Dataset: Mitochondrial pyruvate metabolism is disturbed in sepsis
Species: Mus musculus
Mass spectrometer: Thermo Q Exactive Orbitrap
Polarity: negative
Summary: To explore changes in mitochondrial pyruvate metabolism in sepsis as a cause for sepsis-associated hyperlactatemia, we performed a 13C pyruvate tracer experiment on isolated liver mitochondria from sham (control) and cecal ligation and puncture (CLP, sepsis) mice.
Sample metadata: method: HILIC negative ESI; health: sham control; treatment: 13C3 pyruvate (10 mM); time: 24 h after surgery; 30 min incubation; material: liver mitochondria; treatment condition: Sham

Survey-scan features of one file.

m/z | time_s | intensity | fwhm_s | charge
764.025 | 64 | 6.0e5 | 7 | -
715.538 | 64 | 5.3e5 | 9 | -
180.091 | 64 | 5.3e5 | 7 | -
879.040 | 64 | 6.5e6 | 9 | 1
447.033 | 64 | 1.6e6 | 12 | -
928.028 | 64 | 9.3e5 | 7 | 2
79.451 | 64 | 9.1e5 | 9 | -
879.542 | 64 | 7.9e5 | 8 | -
954.034 | 64 | 4.8e5 | 9 | 2
1043.544 | 64 | 4.8e5 | 8 | 2
723.024 | 64 | 4.7e5 | 9 | 2
797.039 | 65 | 1.2e7 | 9 | 1
731.011 | 65 | 3.6e6 | 9 | 1
201.025 | 65 | 1.9e6 | 25 | -
283.027 | 65 | 1.6e6 | 18 | 1
365.030 | 65 | 1.3e6 | 15 | 1
674.036 | 65 | 8.3e5 | 9 | 1
805.026 | 65 | 8.0e5 | 7 | 2
529.037 | 65 | 5.6e5 | 16 | 1
485.002 | 65 | 4.8e6 | 10 | 1
402.998 | 65 | 4.7e6 | 12 | 1
649.008 | 65 | 4.1e6 | 9 | 1
838.040 | 65 | 2.0e6 | 8 | 1
895.014 | 65 | 1.8e6 | 9 | 1
389.028 | 65 | 1.3e6 | 11 | 1
145.098 | 65 | 9.6e5 | 13 | -
846.026 | 65 | 8.7e5 | 7 | -
887.027 | 65 | 8.4e5 | 7 | 1
120.066 | 65 | 4.6e5 | 14 | -
70.339 | 65 | 4.5e5 | 10 | -
567.006 | 66 | 4.7e6 | 9 | 1
813.013 | 66 | 2.8e6 | 9 | 1
977.015 | 66 | 9.4e5 | 9 | -
961.543 | 66 | 8.3e5 | 8 | 2
969.028 | 66 | 6.5e5 | 9 | 2
227.101 | 66 | 6.4e5 | 22 | -
831.032 | 66 | 5.9e5 | 9 | -
166.072 | 67 | 2.4e6 | 15 | -
156.991 | 67 | 1.9e6 | 33 | -
387.013 | 67 | 5.1e5 | 3 | -
99.009 | 67 | 1.0e6 | 5 | -
238.993 | 67 | 5.4e5 | 31 | -
154.062 | 71 | 1.2e6 | 7 | -
299.004 | 71 | 7.6e5 | 22 | -
258.181 | 71 | 5.4e5 | 8 | -
217.002 | 71 | 1.6e6 | 25 | -
99.009 | 72 | 1.1e6 | 26 | -
463.011 | 72 | 6.6e5 | 21 | -
381.007 | 73 | 6.7e5 | 22 | -
94.030 | 79 | 1.2e6 | 47 | -
232.974 | 83 | 1.2e6 | 23 | -
314.977 | 83 | 4.7e5 | 21 | -
318.972 | 85 | 6.7e5 | 22 | -
212.074 | 86 | 1.5e7 | 13 | -
234.975 | 86 | 4.8e6 | 17 | -
317.975 | 86 | 3.3e6 | 25 | -
316.977 | 86 | 1.6e6 | 24 | -
155.002 | 89 | 8.4e5 | 24 | -
213.049 | 89 | 2.0e6 | 4 | -
268.040 | 89 | 1.6e6 | 3 | 1
156.028 | 89 | 1.6e6 | 3 | -
480.122 | 89 | 1.4e6 | 4 | 1
350.042 | 89 | 1.3e6 | 3 | -
141.020 | 89 | 8.8e5 | 16 | -
432.046 | 89 | 7.9e5 | 4 | -
295.051 | 89 | 6.2e5 | 4 | -
562.126 | 89 | 6.1e5 | 3 | -
320.032 | 89 | 5.9e5 | 3 | -
377.053 | 89 | 5.0e5 | 4 | -
514.050 | 89 | 4.7e5 | 3 | -
302.099 | 89 | 4.7e5 | 3 | -
316.115 | 90 | 8.9e6 | 3 | 1
214.048 | 90 | 6.2e6 | 3 | 1
104.035 | 90 | 5.7e6 | 3 | -
186.038 | 90 | 5.4e6 | 3 | 1
131.046 | 90 | 2.9e6 | 3 | -
398.118 | 90 | 2.6e6 | 4 | 1
242.079 | 90 | 2.4e6 | 3 | 1
296.050 | 90 | 1.2e6 | 3 | -
74.025 | 90 | 6.7e5 | 3 | -
231.059 | 90 | 5.8e5 | 2 | -
227.064 | 90 | 6.9e6 | 3 | -
91.050 | 90 | 4.4e6 | 3 | -
173.053 | 90 | 3.8e6 | 3 | -
170.043 | 90 | 2.7e6 | 3 | -
88.040 | 90 | 2.3e6 | 3 | -
309.066 | 90 | 2.2e6 | 3 | 1
202.083 | 90 | 1.5e6 | 3 | -
175.072 | 90 | 1.3e6 | 3 | -
391.069 | 90 | 1.2e6 | 4 | 1
127.051 | 90 | 1.1e6 | 3 | -
272.085 | 90 | 8.7e5 | 3 | -
337.058 | 90 | 8.6e5 | 3 | -
255.056 | 90 | 8.4e5 | 3 | -
473.073 | 90 | 6.7e5 | 4 | -
419.061 | 90 | 5.2e5 | 3 | -
161.057 | 90 | 4.6e5 | 5 | -
124.007 | 91 | 7.8e6 | 3 | -
206.010 | 91 | 1.1e6 | 3 | -
252.046 | 91 | 5.8e5 | 3 | -
334.048 | 91 | 5.8e5 | 3 | -
325.123 | 91 | 5.0e5 | 3 | -
286.101 | 91 | 4.8e5 | 3 | -
118.051 | 91 | 6.2e6 | 3 | 1
200.054 | 91 | 4.9e6 | 2 | -
186.100 | 91 | 3.9e6 | 3 | 1
239.076 | 91 | 2.3e6 | 3 | 1
246.120 | 91 | 2.2e6 | 3 | 1
216.098 | 91 | 1.9e6 | 3 | -
119.035 | 91 | 1.8e6 | 45 | -
89.024 | 91 | 1.8e6 | 24 | -
282.056 | 91 | 1.1e6 | 2 | -
191.067 | 91 | 8.8e5 | 3 | -
364.058 | 91 | 8.6e5 | 2 | -
321.078 | 91 | 8.3e5 | 2 | -
328.122 | 91 | 6.7e5 | 3 | -
298.113 | 91 | 6.5e5 | 3 | -
305.157 | 91 | 6.3e5 | 2 | -
259.104 | 91 | 6.1e5 | 3 | -
446.062 | 91 | 4.8e5 | 2 | -
298.100 | 91 | 4.7e5 | 3 | -
185.093 | 91 | 4.5e5 | 4 | -
179.056 | 92 | 5.5e6 | 4 | 1
159.077 | 92 | 2.8e6 | 3 | -
181.071 | 92 | 1.5e6 | 3 | -
232.093 | 92 | 7.8e5 | 3 | -
565.136 | 93 | 6.4e6 | 2 | 1
647.139 | 93 | 1.8e6 | 2 | -
645.185 | 93 | 1.6e6 | 3 | 1
505.114 | 93 | 1.6e6 | 2 | -
189.088 | 93 | 1.1e6 | 3 | -
542.170 | 93 | 9.1e5 | 2 | -
274.140 | 93 | 7.9e5 | 3 | -
528.154 | 93 | 5.0e5 | 2 | -
569.181 | 93 | 4.7e5 | 3 | -
423.110 | 93 | 6.4e6 | 2 | 1
469.117 | 93 | 2.6e6 | 3 | 1
847.227 | 93 | 1.8e6 | 2 | 1
499.106 | 93 | 7.2e5 | 3 | -
927.276 | 93 | 6.5e5 | 3 | -
751.210 | 93 | 6.2e5 | 2 | -
249.977 | 93 | 5.6e5 | 25 | -
563.183 | 94 | 7.1e6 | 3 | 1
460.165 | 94 | 5.7e6 | 11 | -
825.246 | 94 | 3.9e6 | 2 | 1
503.160 | 94 | 2.4e6 | 3 | -
458.046 | 94 | 1.2e6 | 3 | -
705.205 | 94 | 7.5e5 | 3 | -
457.048 | 94 | 7.2e5 | 3 | -
192.087 | 94 | 5.5e5 | 32 | -
739.143 | 94 | 5.1e5 | 3 | -
75.916 | 94 | 7.0e6 | 2 | -
845.274 | 94 | 5.9e6 | 3 | 1
401.117 | 94 | 3.7e6 | 2 | -
725.234 | 94 | 1.5e6 | 3 | 1
433.165 | 94 | 1.5e6 | 11 | -
501.192 | 94 | 1.2e6 | 3 | 1
1007.323 | 94 | 1.1e6 | 3 | 1
740.140 | 94 | 9.4e5 | 3 | 1
531.204 | 94 | 8.8e5 | 3 | -
517.188 | 94 | 6.6e5 | 12 | -
1047.315 | 94 | 4.9e5 | 2 | -
496.177 | 94 | 4.5e5 | 4 | -
665.213 | 95 | 2.6e6 | 4 | 1
119.033 | 95 | 1.2e6 | 2 | -
341.090 | 95 | 1.1e6 | 7 | -
417.123 | 96 | 3.4e6 | 9 | 1
413.128 | 96 | 7.0e5 | 5 | -
400.919 | 96 | 5.1e5 | 9 | -
441.123 | 96 | 5.0e5 | 14 | -
82.585 | 97 | 4.8e6 | 5 | -
432.133 | 97 | 2.7e6 | 9 | -
71.013 | 97 | 1.8e6 | 2 | -
681.208 | 97 | 1.3e6 | 5 | 1
113.930 | 97 | 1.2e6 | 5 | -
82.697 | 97 | 1.2e6 | 5 | -
100.284 | 97 | 9.0e5 | 6 | -
445.154 | 97 | 8.8e5 | 13 | -
399.113 | 97 | 7.4e5 | 6 | -
429.160 | 97 | 6.3e5 | 9 | -
76.250 | 97 | 6.2e5 | 5 | -
401.342 | 97 | 5.2e5 | 13 | -
89.024 | 97 | 6.5e6 | 5 | 1
729.228 | 97 | 3.5e6 | 7 | 1
119.034 | 97 | 2.7e6 | 4 | -
684.197 | 97 | 2.4e6 | 6 | 1
429.124 | 97 | 1.1e6 | 9 | -
430.155 | 97 | 1.0e6 | 10 | -
342.118 | 97 | 9.4e5 | 3 | -
443.139 | 97 | 8.9e5 | 9 | -
405.136 | 97 | 5.6e5 | 5 | -
415.144 | 97 | 4.6e5 | 7 | -
682.753 | 97 | 4.5e5 | 9 | -
76.139 | 98 | 3.1e6 | 5 | -
388.107 | 98 | 2.4e6 | 9 | 1
170.808 | 98 | 1.3e6 | 8 | -
433.118 | 98 | 9.8e5 | 7 | -
128.586 | 98 | 5.5e5 | 7 | -
89.023 | 98 | 5.4e6 | 4 | 1
71.013 | 98 | 1.6e6 | 3 | -
